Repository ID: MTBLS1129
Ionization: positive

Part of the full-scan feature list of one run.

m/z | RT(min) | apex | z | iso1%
651.974 | 4.09 | 2.3e4 | - | -
800.243 | 4.09 | 2.0e4 | - | -
816.248 | 4.10 | 7.0e4 | 2 | 133
653.600 | 4.10 | 6.9e4 | 1 | 63
647.607 | 4.10 | 6.8e4 | - | -
548.164 | 4.10 | 6.7e4 | - | -
544.166 | 4.10 | 6.7e4 | 3 | 82
638.799 | 4.10 | 6.7e4 | - | -
540.993 | 4.10 | 6.6e4 | - | -
541.163 | 4.10 | 6.2e4 | - | -
546.844 | 4.10 | 5.5e4 | - | -
657.403 | 4.10 | 5.4e4 | - | -
543.498 | 4.10 | 5.3e4 | - | -
656.408 | 4.10 | 4.8e4 | - | -
541.658 | 4.10 | 4.4e4 | - | -
539.169 | 4.10 | 4.2e4 | - | -
547.021 | 4.10 | 3.9e4 | - | -
810.993 | 4.10 | 3.4e4 | - | -
660.785 | 4.10 | 3.2e4 | - | -
661.785 | 4.10 | 3.1e4 | - | -
555.315 | 4.10 | 3.1e4 | - | -
660.583 | 4.10 | 3.0e4 | - | -
548.332 | 4.10 | 7.3e4 | - | -
542.668 | 4.10 | 6.5e4 | - | -
645.595 | 4.10 | 6.5e4 | - | -
658.783 | 4.10 | 6.1e4 | - | -
662.405 | 4.10 | 5.6e4 | - | -
549.347 | 4.10 | 5.5e4 | - | -
658.582 | 4.10 | 5.3e4 | - | -
551.831 | 4.10 | 5.3e4 | 3 | 141
535.331 | 4.10 | 5.0e4 | - | -
549.163 | 4.10 | 4.8e4 | - | -
658.982 | 4.10 | 4.0e4 | - | -
658.380 | 4.10 | 4.0e4 | - | -
545.497 | 4.10 | 3.1e4 | - | -
556.318 | 4.10 | 3.0e4 | - | -
552.315 | 4.10 | 2.8e4 | - | -
669.588 | 4.10 | 2.3e4 | - | -
802.473 | 4.10 | 2.3e4 | - | -
667.008 | 4.11 | 7.3e4 | - | -
661.416 | 4.11 | 7.2e4 | - | -
561.353 | 4.11 | 7.2e4 | - | -
667.386 | 4.11 | 7.1e4 | 1 | 41
667.588 | 4.11 | 6.7e4 | - | -
667.789 | 4.11 | 6.5e4 | - | -
550.006 | 4.11 | 6.1e4 | - | -
826.008 | 4.11 | 6.0e4 | - | -
642.190 | 4.11 | 5.5e4 | - | -
547.168 | 4.11 | 4.7e4 | - | -
553.169 | 4.11 | 3.9e4 | 2 | 82
651.197 | 4.11 | 3.9e4 | - | -
667.186 | 4.11 | 3.5e4 | - | -
668.988 | 4.11 | 3.3e4 | - | -
670.586 | 4.11 | 3.2e4 | - | -
651.393 | 4.11 | 3.0e4 | - | -
560.821 | 4.11 | 2.6e4 | - | -
353.219 | 4.11 | 2.1e4 | - | -
671.008 | 4.12 | 7.1e4 | - | -
838.509 | 4.12 | 6.6e4 | 2 | 63
559.504 | 4.12 | 6.4e4 | - | -
560.172 | 4.12 | 5.9e4 | 2 | 68
676.393 | 4.12 | 5.5e4 | - | -
674.018 | 4.12 | 5.2e4 | - | -
838.261 | 4.12 | 5.2e4 | 2 | 146
569.177 | 4.12 | 5.0e4 | - | -
676.191 | 4.12 | 5.0e4 | - | -
676.590 | 4.12 | 4.8e4 | - | -
556.024 | 4.12 | 4.6e4 | - | -
562.674 | 4.12 | 4.2e4 | - | -
811.493 | 4.12 | 4.2e4 | - | -
659.803 | 4.12 | 4.1e4 | - | -
563.671 | 4.12 | 4.1e4 | - | -
839.746 | 4.12 | 3.9e4 | - | -
660.004 | 4.12 | 3.3e4 | - | -
567.326 | 4.12 | 3.3e4 | - | -
671.389 | 4.12 | 3.2e4 | - | -
679.024 | 4.12 | 7.2e4 | - | -
849.768 | 4.12 | 6.9e4 | - | -
679.814 | 4.12 | 6.8e4 | - | -
575.185 | 4.12 | 6.6e4 | - | -
566.506 | 4.12 | 6.6e4 | 3 | 89
570.680 | 4.12 | 6.1e4 | 2 | 78
679.415 | 4.12 | 5.6e4 | - | -
568.532 | 4.12 | 5.1e4 | - | -
848.026 | 4.12 | 4.9e4 | - | -
560.342 | 4.12 | 4.8e4 | - | -
679.596 | 4.12 | 4.5e4 | - | -
684.993 | 4.12 | 4.2e4 | - | -
682.823 | 4.12 | 4.0e4 | - | -
850.757 | 4.12 | 4.0e4 | - | -
670.790 | 4.12 | 3.8e4 | - | -
570.826 | 4.12 | 3.1e4 | - | -
680.395 | 4.12 | 2.9e4 | - | -
568.032 | 4.12 | 2.8e4 | - | -
450.276 | 4.12 | 2.6e4 | - | -
899.541 | 4.12 | 2.4e4 | - | -
860.526 | 4.13 | 7.2e4 | 2 | 53
581.683 | 4.13 | 6.9e4 | - | -
265.163 | 4.13 | 6.8e4 | - | -
573.843 | 4.13 | 6.2e4 | - | -
672.012 | 4.13 | 6.0e4 | - | -
177.112 | 4.13 | 5.6e4 | - | -
570.513 | 4.13 | 5.5e4 | - | -
688.817 | 4.13 | 5.2e4 | - | -
582.688 | 4.13 | 5.1e4 | - | -
688.620 | 4.13 | 5.0e4 | - | -
685.197 | 4.13 | 4.9e4 | - | -
859.033 | 4.13 | 4.7e4 | 2 | 157
577.333 | 4.13 | 4.3e4 | - | -
567.515 | 4.13 | 4.2e4 | - | -
685.395 | 4.13 | 3.9e4 | - | -
309.191 | 4.13 | 3.7e4 | - | -
700.439 | 4.13 | 3.6e4 | - | -
855.517 | 4.13 | 3.5e4 | - | -
578.332 | 4.13 | 3.5e4 | - | -
494.305 | 4.13 | 3.4e4 | - | -
693.799 | 4.13 | 3.3e4 | - | -
581.835 | 4.13 | 3.3e4 | - | -
689.397 | 4.13 | 3.2e4 | - | -
870.286 | 4.13 | 7.2e4 | 2 | 59
583.194 | 4.13 | 6.7e4 | 2 | 115
586.695 | 4.13 | 6.6e4 | - | -
687.830 | 4.13 | 6.1e4 | - | -
697.423 | 4.13 | 5.9e4 | - | -
871.779 | 4.13 | 5.5e4 | - | -
696.637 | 4.13 | 5.2e4 | - | -
701.431 | 4.13 | 4.9e4 | - | -
584.835 | 4.13 | 4.5e4 | - | -
571.865 | 4.13 | 4.4e4 | - | -
583.836 | 4.13 | 4.4e4 | - | -
691.634 | 4.13 | 4.1e4 | - | -
599.344 | 4.13 | 3.9e4 | - | -
706.230 | 4.13 | 3.9e4 | - | -
694.198 | 4.13 | 3.4e4 | - | -
287.177 | 4.13 | 3.1e4 | - | -
702.407 | 4.13 | 3.1e4 | - | -
870.540 | 4.14 | 7.3e4 | - | -
591.047 | 4.14 | 7.2e4 | - | -
881.296 | 4.14 | 7.1e4 | 2 | 60
588.520 | 4.14 | 6.8e4 | 3 | 103
591.189 | 4.14 | 6.7e4 | - | -
696.433 | 4.14 | 6.1e4 | - | -
881.545 | 4.14 | 5.8e4 | - | -
579.355 | 4.14 | 5.5e4 | - | -
595.842 | 4.14 | 5.1e4 | 2 | 78
590.191 | 4.14 | 4.1e4 | - | -
598.342 | 4.14 | 4.1e4 | - | -
592.839 | 4.14 | 3.5e4 | - | -
702.610 | 4.14 | 3.4e4 | - | -
717.248 | 4.14 | 7.2e4 | - | -
592.363 | 4.14 | 7.1e4 | - | -
593.370 | 4.14 | 6.9e4 | 2 | 106
592.188 | 4.14 | 6.8e4 | 3 | 81
892.300 | 4.14 | 6.2e4 | 2 | 66
592.690 | 4.14 | 6.2e4 | 2 | 69
582.354 | 4.14 | 5.9e4 | - | -
892.556 | 4.14 | 5.8e4 | - | -
243.152 | 4.14 | 5.8e4 | - | -
893.539 | 4.14 | 5.5e4 | - | -
582.186 | 4.14 | 5.4e4 | 3 | 65
723.442 | 4.14 | 5.4e4 | - | -
705.235 | 4.14 | 5.2e4 | - | -
882.536 | 4.14 | 4.9e4 | - | -
714.043 | 4.14 | 4.9e4 | - | -
714.242 | 4.14 | 4.8e4 | - | -
597.693 | 4.14 | 4.7e4 | - | -
893.791 | 4.14 | 4.5e4 | - | -
711.415 | 4.14 | 4.5e4 | - | -
199.125 | 4.14 | 4.2e4 | - | -
718.050 | 4.14 | 3.9e4 | - | -
503.307 | 4.14 | 3.9e4 | - | -
882.288 | 4.14 | 3.6e4 | 2 | 126
516.315 | 4.14 | 3.2e4 | - | -
472.287 | 4.14 | 2.4e4 | - | -
406.248 | 4.14 | 1.8e4 | - | -
727.645 | 4.15 | 7.1e4 | - | -
221.138 | 4.15 | 7.1e4 | - | -
719.238 | 4.15 | 6.6e4 | - | -
903.562 | 4.15 | 6.1e4 | - | -
600.050 | 4.15 | 5.5e4 | - | -
606.554 | 4.15 | 5.4e4 | - | -
903.309 | 4.15 | 5.3e4 | 2 | 64
714.440 | 4.15 | 5.0e4 | - | -
133.085 | 4.15 | 4.5e4 | - | -
904.796 | 4.15 | 4.5e4 | - | -
719.837 | 4.15 | 4.4e4 | - | -
904.549 | 4.15 | 4.3e4 | - | -
726.854 | 4.15 | 3.7e4 | - | -
610.351 | 4.15 | 3.6e4 | - | -
720.619 | 4.15 | 3.3e4 | - | -
353.215 | 4.15 | 3.1e4 | - | -
459.279 | 4.15 | 2.3e4 | - | -
726.657 | 4.15 | 7.1e4 | - | -
612.879 | 4.15 | 6.6e4 | - | -
737.247 | 4.15 | 5.6e4 | - | -
726.053 | 4.15 | 5.5e4 | - | -
620.359 | 4.15 | 5.1e4 | - | -
604.196 | 4.15 | 4.8e4 | 2 | 107
734.859 | 4.15 | 4.6e4 | - | -
612.200 | 4.15 | 4.3e4 | - | -
617.854 | 4.15 | 3.6e4 | 2 | 89
619.860 | 4.15 | 3.2e4 | - | -
626.880 | 4.15 | 3.1e4 | - | -
528.470 | 4.15 | 3.0e4 | - | -
524.612 | 4.15 | 2.8e4 | - | -
916.055 | 4.15 | 2.8e4 | - | -
736.454 | 4.16 | 7.2e4 | 1 | 65
615.386 | 4.16 | 7.2e4 | - | -
735.853 | 4.16 | 6.9e4 | - | -
735.464 | 4.16 | 6.0e4 | - | -
914.316 | 4.16 | 5.6e4 | 2 | 62
614.198 | 4.16 | 5.6e4 | - | -
531.609 | 4.16 | 5.5e4 | - | -
607.036 | 4.16 | 5.3e4 | - | -
925.321 | 4.16 | 5.1e4 | - | -
612.561 | 4.16 | 5.0e4 | - | -
914.562 | 4.16 | 4.8e4 | - | -
534.764 | 4.16 | 4.6e4 | - | -
531.759 | 4.16 | 3.9e4 | - | -
736.846 | 4.16 | 3.8e4 | - | -
745.456 | 4.16 | 3.5e4 | - | -
926.563 | 4.16 | 3.4e4 | - | -
531.465 | 4.16 | 3.3e4 | - | -
535.323 | 4.16 | 3.1e4 | - | -
753.466 | 4.16 | 6.3e4 | - | -
754.067 | 4.16 | 6.2e4 | - | -
744.269 | 4.16 | 5.9e4 | - | -
753.073 | 4.16 | 5.8e4 | - | -
745.256 | 4.16 | 5.8e4 | - | -
619.208 | 4.16 | 5.3e4 | 2 | 71
620.563 | 4.16 | 5.3e4 | - | -
537.901 | 4.16 | 5.1e4 | - | -
538.328 | 4.16 | 5.0e4 | - | -
936.328 | 4.16 | 4.7e4 | 2 | 68
743.664 | 4.16 | 4.5e4 | - | -
629.053 | 4.16 | 4.4e4 | - | -
627.863 | 4.16 | 4.2e4 | - | -
936.578 | 4.16 | 4.1e4 | - | -
767.472 | 4.16 | 4.0e4 | - | -
622.062 | 4.16 | 3.9e4 | - | -
615.201 | 4.16 | 3.9e4 | - | -
538.042 | 4.16 | 3.8e4 | - | -
752.464 | 4.16 | 3.7e4 | - | -
740.460 | 4.16 | 3.6e4 | - | -
628.863 | 4.16 | 3.6e4 | 2 | 74
535.611 | 4.16 | 3.5e4 | - | -
534.911 | 4.16 | 3.4e4 | - | -
937.819 | 4.16 | 3.4e4 | - | -
758.455 | 4.16 | 3.0e4 | - | -
648.892 | 4.16 | 2.5e4 | - | -
632.711 | 4.17 | 6.8e4 | - | -
621.706 | 4.17 | 6.6e4 | - | -
631.570 | 4.17 | 6.0e4 | - | -
623.388 | 4.17 | 5.5e4 | - | -
627.216 | 4.17 | 5.5e4 | 2 | 121
754.658 | 4.17 | 5.3e4 | - | -
754.859 | 4.17 | 4.8e4 | - | -
761.879 | 4.17 | 4.7e4 | - | -
544.898 | 4.17 | 4.4e4 | - | -
544.187 | 4.17 | 4.1e4 | - | -
947.586 | 4.17 | 4.1e4 | 1 | 82
541.048 | 4.17 | 3.9e4 | - | -
541.763 | 4.17 | 3.9e4 | - | -
551.188 | 4.17 | 3.6e4 | - | -
541.610 | 4.17 | 3.5e4 | - | -
636.217 | 4.17 | 3.3e4 | - | -
541.191 | 4.17 | 3.1e4 | - | -
633.366 | 4.17 | 3.0e4 | - | -
544.614 | 4.17 | 2.9e4 | - | -
541.333 | 4.17 | 2.6e4 | - | -
761.275 | 4.17 | 2.6e4 | - | -
762.466 | 4.17 | 6.9e4 | 1 | 65
761.472 | 4.17 | 6.9e4 | - | -
549.772 | 4.17 | 6.9e4 | - | -
642.229 | 4.17 | 6.8e4 | 2 | 88
761.676 | 4.17 | 6.8e4 | - | -
640.219 | 4.17 | 6.5e4 | - | -
634.897 | 4.17 | 6.3e4 | - | -
635.554 | 4.17 | 6.2e4 | - | -
550.626 | 4.17 | 6.1e4 | - | -
550.483 | 4.17 | 6.0e4 | - | -
752.676 | 4.17 | 6.0e4 | - | -
637.398 | 4.17 | 5.2e4 | 2 | 120
635.072 | 4.17 | 5.1e4 | - | -
643.722 | 4.17 | 5.1e4 | - | -
628.050 | 4.17 | 5.1e4 | - | -
762.268 | 4.17 | 5.0e4 | - | -
553.770 | 4.17 | 4.9e4 | - | -
633.718 | 4.17 | 4.7e4 | 2 | 88
762.869 | 4.17 | 4.6e4 | - | -
550.337 | 4.17 | 4.6e4 | - | -
763.664 | 4.17 | 4.1e4 | - | -
647.373 | 4.17 | 3.8e4 | 1 | 67
948.821 | 4.17 | 3.4e4 | - | -
947.835 | 4.17 | 3.1e4 | - | -
547.625 | 4.17 | 2.9e4 | - | -
549.073 | 4.17 | 2.8e4 | - | -
556.777 | 4.18 | 7.1e4 | - | -
563.061 | 4.18 | 6.7e4 | - | -
771.272 | 4.18 | 6.6e4 | 1 | 68
556.062 | 4.18 | 6.3e4 | - | -
771.473 | 4.18 | 6.3e4 | - | -
646.395 | 4.18 | 6.2e4 | 3 | 162
650.230 | 4.18 | 5.9e4 | 1 | 63
644.738 | 4.18 | 5.9e4 | 3 | 187
549.919 | 4.18 | 5.8e4 | - | -
639.571 | 4.18 | 5.7e4 | - | -
562.916 | 4.18 | 5.3e4 | - | -
553.626 | 4.18 | 5.2e4 | - | -
549.627 | 4.18 | 5.1e4 | - | -
653.582 | 4.18 | 5.0e4 | - | -
642.076 | 4.18 | 4.9e4 | - | -
643.060 | 4.18 | 4.9e4 | - | -
649.582 | 4.18 | 4.8e4 | - | -
557.055 | 4.18 | 4.8e4 | - | -
550.773 | 4.18 | 4.7e4 | - | -
557.621 | 4.18 | 4.6e4 | - | -
656.905 | 4.18 | 4.5e4 | - | -
771.073 | 4.18 | 4.3e4 | - | -
958.341 | 4.18 | 4.2e4 | 2 | 69
560.619 | 4.18 | 4.2e4 | - | -
780.473 | 4.18 | 3.8e4 | - | -
647.722 | 4.18 | 3.5e4 | 2 | 93
958.585 | 4.18 | 3.4e4 | 1 | 90
561.931 | 4.18 | 3.3e4 | - | -
552.925 | 4.18 | 2.8e4 | - | -
562.352 | 4.18 | 6.8e4 | - | -
563.206 | 4.18 | 6.5e4 | - | -
562.496 | 4.18 | 6.3e4 | - | -
652.083 | 4.18 | 5.8e4 | 3 | 141
559.776 | 4.18 | 5.8e4 | - | -
780.076 | 4.18 | 5.8e4 | 1 | 56
657.733 | 4.18 | 5.7e4 | 1 | 50
780.282 | 4.18 | 5.7e4 | - | -
770.485 | 4.18 | 5.5e4 | - | -
563.770 | 4.18 | 5.5e4 | - | -
562.635 | 4.18 | 5.4e4 | - | -
556.207 | 4.18 | 5.3e4 | - | -
567.937 | 4.18 | 5.2e4 | - | -
569.635 | 4.18 | 5.1e4 | - | -
569.206 | 4.18 | 5.0e4 | - | -
788.093 | 4.18 | 4.8e4 | - | -
569.773 | 4.18 | 4.8e4 | - | -
654.725 | 4.18 | 4.7e4 | 1 | 61
563.625 | 4.18 | 4.7e4 | - | -
661.573 | 4.18 | 4.5e4 | - | -
779.087 | 4.18 | 4.4e4 | - | -
556.345 | 4.18 | 4.3e4 | - | -
562.207 | 4.18 | 4.2e4 | - | -
568.083 | 4.18 | 4.1e4 | - | -
771.669 | 4.18 | 3.8e4 | - | -
562.777 | 4.18 | 3.7e4 | - | -
969.598 | 4.18 | 3.7e4 | - | -
560.776 | 4.18 | 3.6e4 | - | -
649.403 | 4.18 | 3.4e4 | - | -
557.769 | 4.18 | 3.4e4 | - | -
570.204 | 4.18 | 3.3e4 | - | -
566.622 | 4.18 | 3.0e4 | - | -
657.377 | 4.18 | 3.0e4 | - | -
980.352 | 4.18 | 3.0e4 | - | -
969.851 | 4.18 | 2.6e4 | - | -
661.885 | 4.18 | 2.5e4 | - | -
658.379 | 4.18 | 2.4e4 | - | -
660.240 | 4.19 | 7.3e4 | 3 | 131
668.741 | 4.19 | 7.2e4 | 2 | 53
575.070 | 4.19 | 6.6e4 | - | -
568.932 | 4.19 | 6.3e4 | - | -
575.500 | 4.19 | 6.0e4 | - | -
575.923 | 4.19 | 5.9e4 | - | -
572.638 | 4.19 | 5.8e4 | - | -
570.065 | 4.19 | 5.0e4 | - | -
571.933 | 4.19 | 4.9e4 | - | -
788.882 | 4.19 | 4.9e4 | - | -
566.202 | 4.19 | 4.6e4 | - | -
572.784 | 4.19 | 4.4e4 | - | -
566.348 | 4.19 | 4.2e4 | - | -
797.885 | 4.19 | 4.0e4 | 1 | 69
568.229 | 4.19 | 3.8e4 | - | -
788.683 | 4.19 | 3.6e4 | - | -
797.102 | 4.19 | 3.4e4 | - | -
788.293 | 4.19 | 3.3e4 | - | -
980.609 | 4.19 | 3.3e4 | - | -
571.784 | 4.19 | 3.3e4 | - | -
789.281 | 4.19 | 3.2e4 | - | -
578.483 | 4.19 | 3.1e4 | - | -
663.236 | 4.19 | 2.8e4 | - | -
991.357 | 4.19 | 2.8e4 | - | -
565.930 | 4.19 | 2.8e4 | - | -
981.592 | 4.19 | 2.7e4 | - | -
575.353 | 4.19 | 2.7e4 | - | -
669.738 | 4.19 | 2.6e4 | - | -
571.628 | 4.19 | 2.6e4 | - | -
664.588 | 4.19 | 2.4e4 | - | -
992.854 | 4.19 | 2.3e4 | - | -
581.929 | 4.19 | 7.3e4 | - | -
582.070 | 4.19 | 6.7e4 | - | -
667.579 | 4.19 | 6.3e4 | 3 | 165
674.255 | 4.19 | 6.3e4 | 3 | 86
581.788 | 4.19 | 6.3e4 | - | -
666.921 | 4.19 | 5.7e4 | 3 | 103
